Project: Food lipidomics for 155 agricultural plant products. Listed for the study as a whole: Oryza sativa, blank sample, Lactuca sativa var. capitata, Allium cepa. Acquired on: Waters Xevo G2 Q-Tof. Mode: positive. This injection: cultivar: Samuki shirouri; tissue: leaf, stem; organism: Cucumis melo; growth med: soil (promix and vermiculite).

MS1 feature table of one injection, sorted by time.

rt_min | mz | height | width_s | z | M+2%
1.24 | 316.317 | 6.4e2 | 1 | - | -
1.24 | 599.410 | 4.8e2 | 2 | - | -
1.24 | 391.289 | 3.6e2 | 3 | - | -
1.25 | 227.201 | 3.4e2 | 1 | - | -
1.26 | 694.400 | 4.2e2 | 2 | - | -
1.26 | 151.107 | 4.0e2 | 2 | - | -
1.26 | 147.933 | 9.0e2 | 21 | - | -
1.26 | 293.212 | 4.6e2 | 3 | - | -
1.27 | 207.050 | 6.2e2 | 2 | - | -
1.27 | 213.186 | 3.5e2 | 3 | - | -
1.27 | 601.412 | 3.8e2 | 3 | - | -
1.27 | 199.162 | 8.2e2 | 2 | - | -
1.28 | 105.002 | 1.7e3 | 6 | - | -
1.28 | 171.152 | 8.0e2 | 3 | - | -
1.28 | 205.086 | 7.8e2 | 2 | - | -
1.28 | 169.136 | 5.0e2 | 2 | - | -
1.28 | 150.029 | 4.8e2 | 3 | - | -
1.29 | 147.930 | 9.5e2 | 3 | - | -
1.29 | 209.081 | 5.7e2 | 6 | - | -
1.30 | 317.290 | 9.7e2 | 6 | - | -
1.30 | 331.100 | 5.8e2 | 4 | - | -
1.30 | 144.984 | 5.5e2 | 5 | - | -
1.30 | 207.053 | 5.3e2 | 2 | - | -
1.30 | 235.046 | 8.6e2 | 4 | - | -
1.30 | 694.412 | 4.4e2 | 2 | - | -
1.30 | 599.416 | 3.8e2 | 1 | - | -
1.30 | 519.331 | 1.1e3 | 3 | - | -
1.30 | 476.278 | 5.4e2 | 1 | - | -
1.31 | 149.932 | 1.1e3 | 11 | - | -
1.31 | 310.123 | 1.2e3 | 6 | - | -
1.31 | 199.172 | 5.1e2 | 3 | - | -
1.31 | 170.134 | 4.5e2 | 2 | - | -
1.31 | 383.255 | 3.6e2 | 4 | - | -
1.32 | 205.087 | 1.2e3 | 2 | 1 | -
1.32 | 190.961 | 7.4e2 | 7 | - | -
1.33 | 602.418 | 4.1e2 | 2 | - | -
1.33 | 282.169 | 4.0e2 | 3 | - | -
1.33 | 283.186 | 3.3e2 | 2 | - | -
1.34 | 129.106 | 4.6e2 | 2 | - | -
1.34 | 209.086 | 5.6e2 | 2 | - | -
1.35 | 205.089 | 7.8e2 | 1 | - | -
1.35 | 282.165 | 5.0e2 | 1 | - | -
1.35 | 477.282 | 4.8e2 | 3 | - | -
1.35 | 111.093 | 4.1e2 | 4 | - | -
1.35 | 391.289 | 3.8e2 | 2 | - | -
1.36 | 149.935 | 8.4e2 | 5 | - | -
1.36 | 316.318 | 6.0e2 | 1 | - | -
1.36 | 150.031 | 3.8e2 | 2 | - | -
1.36 | 185.114 | 3.6e2 | 2 | - | -
1.36 | 137.099 | 3.4e2 | 2 | - | -
1.37 | 188.954 | 5.6e2 | 1 | - | -
1.38 | 170.129 | 8.0e2 | 3 | - | -
1.38 | 114.092 | 6.3e2 | 3 | - | -
1.38 | 602.417 | 3.4e2 | 2 | - | -
1.38 | 241.222 | 3.5e2 | 2 | - | -
1.39 | 199.168 | 7.5e2 | 3 | - | -
1.41 | 293.197 | 3.9e2 | 2 | - | -
1.41 | 316.322 | 6.5e2 | 4 | - | -
1.41 | 128.109 | 4.7e2 | 2 | - | -
1.42 | 601.428 | 8.5e2 | 8 | - | -
1.42 | 190.958 | 5.8e2 | 4 | - | -
1.42 | 618.420 | 4.0e2 | 2 | - | -
1.42 | 142.124 | 4.8e2 | 2 | - | -
1.42 | 153.132 | 3.6e2 | 2 | - | -
1.43 | 520.322 | 3.3e2 | 4 | - | -
1.44 | 188.961 | 6.5e2 | 3 | - | -
1.45 | 199.173 | 5.5e2 | 2 | - | -
1.45 | 279.159 | 4.6e2 | 2 | - | -
1.45 | 170.131 | 8.4e2 | 4 | - | -
1.45 | 618.424 | 5.5e2 | 6 | - | -
1.45 | 617.408 | 7.4e2 | 2 | - | -
1.45 | 149.025 | 5.0e2 | 2 | - | -
1.46 | 600.406 | 3.9e2 | 1 | - | -
1.46 | 615.409 | 3.8e2 | 2 | - | -
1.46 | 599.419 | 3.8e2 | 2 | - | -
1.46 | 391.278 | 3.4e2 | 2 | - | -
1.48 | 188.956 | 6.7e2 | 3 | - | -
1.48 | 241.222 | 3.5e2 | 3 | - | -
1.48 | 280.229 | 3.6e2 | 2 | - | -
1.48 | 261.238 | 5.3e2 | 2 | - | -
1.48 | 213.187 | 4.4e2 | 5 | - | -
1.48 | 619.434 | 3.5e2 | 3 | - | -
1.49 | 171.156 | 4.6e2 | 3 | - | -
1.50 | 171.151 | 1.0e3 | 17 | - | -
1.50 | 519.316 | 5.0e2 | 2 | - | -
1.51 | 319.301 | 7.8e2 | 2 | - | -
1.51 | 181.123 | 6.6e2 | 5 | - | -
1.51 | 199.171 | 6.2e2 | 3 | - | -
1.51 | 111.092 | 5.6e2 | 3 | - | -
1.51 | 618.406 | 4.0e2 | 2 | - | -
1.52 | 410.276 | 1.0e3 | 5 | - | -
1.52 | 144.985 | 4.1e2 | 6 | - | -
1.52 | 221.154 | 3.4e2 | 2 | - | -
1.52 | 279.232 | 5.4e2 | 3 | - | -
1.52 | 128.109 | 4.9e2 | 4 | - | -
1.53 | 533.353 | 4.6e2 | 2 | - | -
1.53 | 149.026 | 4.2e2 | 2 | - | -
1.53 | 391.247 | 3.6e2 | 2 | - | -
1.53 | 295.229 | 3.4e2 | 4 | - | -
1.54 | 391.264 | 4.7e2 | 4 | - | -
1.54 | 157.128 | 3.7e2 | 1 | - | -
1.54 | 546.366 | 4.4e2 | 3 | - | -
1.54 | 904.519 | 6.3e2 | 2 | - | -
1.54 | 213.191 | 4.8e2 | 2 | - | -
1.55 | 618.428 | 6.9e2 | 3 | - | -
1.55 | 169.129 | 3.3e2 | 1 | - | -
1.56 | 149.020 | 4.8e2 | 3 | - | -
1.56 | 602.425 | 4.6e2 | 4 | - | -
1.56 | 190.965 | 4.1e2 | 2 | - | -
1.56 | 258.119 | 3.9e2 | 1 | - | -
1.57 | 537.304 | 8.8e2 | 3 | - | -
1.57 | 584.408 | 4.9e2 | 2 | - | -
1.58 | 169.137 | 3.7e2 | 7 | - | -
1.58 | 113.073 | 3.5e2 | 2 | - | -
1.58 | 618.436 | 6.3e2 | 2 | - | -
1.58 | 190.958 | 6.1e2 | 7 | - | -
1.58 | 197.000 | 5.2e2 | 2 | - | -
1.58 | 227.209 | 3.6e2 | 3 | - | -
1.59 | 1036.816 | 1.1e3 | 4 | - | -
1.59 | 188.961 | 6.7e2 | 4 | - | -
1.59 | 532.341 | 5.8e2 | 3 | - | -
1.60 | 1038.065 | 1.4e3 | 4 | - | -
1.60 | 602.432 | 7.4e2 | 3 | - | -
1.60 | 1038.837 | 3.7e2 | 2 | - | -
1.60 | 599.409 | 3.3e2 | 3 | - | -
1.61 | 584.414 | 4.7e2 | 2 | 1 | -
1.61 | 1038.300 | 6.2e2 | 2 | - | -
1.61 | 111.092 | 4.0e2 | 2 | - | -
1.62 | 301.218 | 7.3e2 | 3 | - | -
1.62 | 618.424 | 6.5e2 | 2 | - | -
1.62 | 199.176 | 4.0e2 | 3 | - | -
1.62 | 533.343 | 8.2e2 | 2 | - | -
1.62 | 409.283 | 3.4e2 | 2 | - | -
1.62 | 902.503 | 3.3e2 | 2 | - | -
1.63 | 904.531 | 6.1e2 | 6 | 1 | -
1.63 | 909.482 | 4.0e2 | 2 | - | -
1.64 | 583.412 | 1.1e3 | 13 | - | -
1.64 | 1038.322 | 4.9e2 | 5 | - | -
1.64 | 403.227 | 7.3e2 | 2 | - | -
1.64 | 553.283 | 3.6e2 | 2 | - | -
1.64 | 181.087 | 3.3e2 | 2 | - | -
1.65 | 301.216 | 6.4e2 | 4 | - | -
1.65 | 149.025 | 5.2e2 | 7 | - | -
1.65 | 241.222 | 4.3e2 | 2 | - | -
1.65 | 129.103 | 3.4e2 | 2 | - | -
1.65 | 241.214 | 4.2e2 | 2 | - | -
1.65 | 617.415 | 3.3e2 | 4 | - | -
1.65 | 478.293 | 8.8e2 | 3 | - | -
1.65 | 920.509 | 6.1e2 | 3 | 1 | -
1.65 | 149.028 | 3.9e2 | 2 | - | -
1.66 | 147.934 | 1.3e3 | 4 | - | -
1.66 | 149.931 | 8.6e2 | 2 | - | -
1.66 | 616.413 | 3.7e2 | 3 | - | -
1.66 | 907.461 | 3.8e2 | 1 | - | -
1.66 | 217.107 | 3.8e2 | 2 | - | -
1.66 | 758.458 | 3.5e2 | 2 | - | -
1.67 | 601.420 | 1.4e3 | 9 | - | -
1.67 | 190.959 | 7.3e2 | 9 | - | -
1.67 | 169.131 | 5.1e2 | 2 | - | -
1.67 | 255.232 | 3.9e2 | 3 | - | -
1.68 | 478.285 | 7.0e2 | 2 | - | -
1.68 | 188.958 | 6.7e2 | 1 | - | -
1.68 | 403.230 | 6.0e2 | 2 | - | -
1.68 | 599.393 | 3.4e2 | 5 | - | -
1.68 | 284.331 | 6.2e2 | 1 | - | -
1.68 | 329.158 | 4.2e2 | 1 | - | -
1.68 | 634.389 | 3.4e2 | 1 | - | -
1.69 | 619.412 | 3.6e2 | 2 | - | -
1.69 | 584.415 | 4.3e2 | 5 | - | -
1.70 | 885.258 | 6.3e2 | 2 | - | -
1.70 | 199.137 | 5.0e2 | 2 | - | -
1.71 | 885.498 | 6.5e2 | 3 | - | -
1.71 | 227.205 | 3.6e2 | 4 | - | -
1.71 | 188.959 | 6.6e2 | 3 | - | -
1.71 | 521.354 | 5.8e2 | 2 | - | -
1.71 | 207.159 | 3.5e2 | 2 | - | -
1.72 | 758.478 | 5.5e2 | 2 | - | -
1.72 | 1180.332 | 6.0e2 | 3 | - | -
1.72 | 181.124 | 5.0e2 | 5 | - | -
1.72 | 615.405 | 3.6e2 | 2 | - | -
1.73 | 111.092 | 5.1e2 | 3 | - | -
1.73 | 674.436 | 4.8e2 | 3 | - | -
1.73 | 228.232 | 4.4e2 | 2 | - | -
1.74 | 144.986 | 3.4e2 | 4 | - | -
1.75 | 619.441 | 5.6e2 | 3 | - | -
1.75 | 478.289 | 4.5e2 | 2 | - | -
1.75 | 617.416 | 4.3e2 | 2 | - | -
1.76 | 169.136 | 5.8e2 | 3 | - | -
1.76 | 634.419 | 3.9e2 | 3 | - | -
1.76 | 227.161 | 3.8e2 | 3 | - | -
1.76 | 181.120 | 3.3e2 | 3 | - | -
1.77 | 326.379 | 7.7e2 | 1 | - | -
1.77 | 600.470 | 3.3e2 | 2 | - | -
1.77 | 408.263 | 3.3e2 | 2 | - | -
1.77 | 149.934 | 9.5e2 | 9 | - | -
1.77 | 1034.324 | 7.2e2 | 3 | - | -
1.77 | 616.417 | 5.2e2 | 3 | - | -
1.77 | 410.276 | 8.1e2 | 4 | - | -
1.77 | 1034.048 | 7.0e2 | 2 | - | -
1.77 | 301.212 | 3.7e2 | 2 | - | -
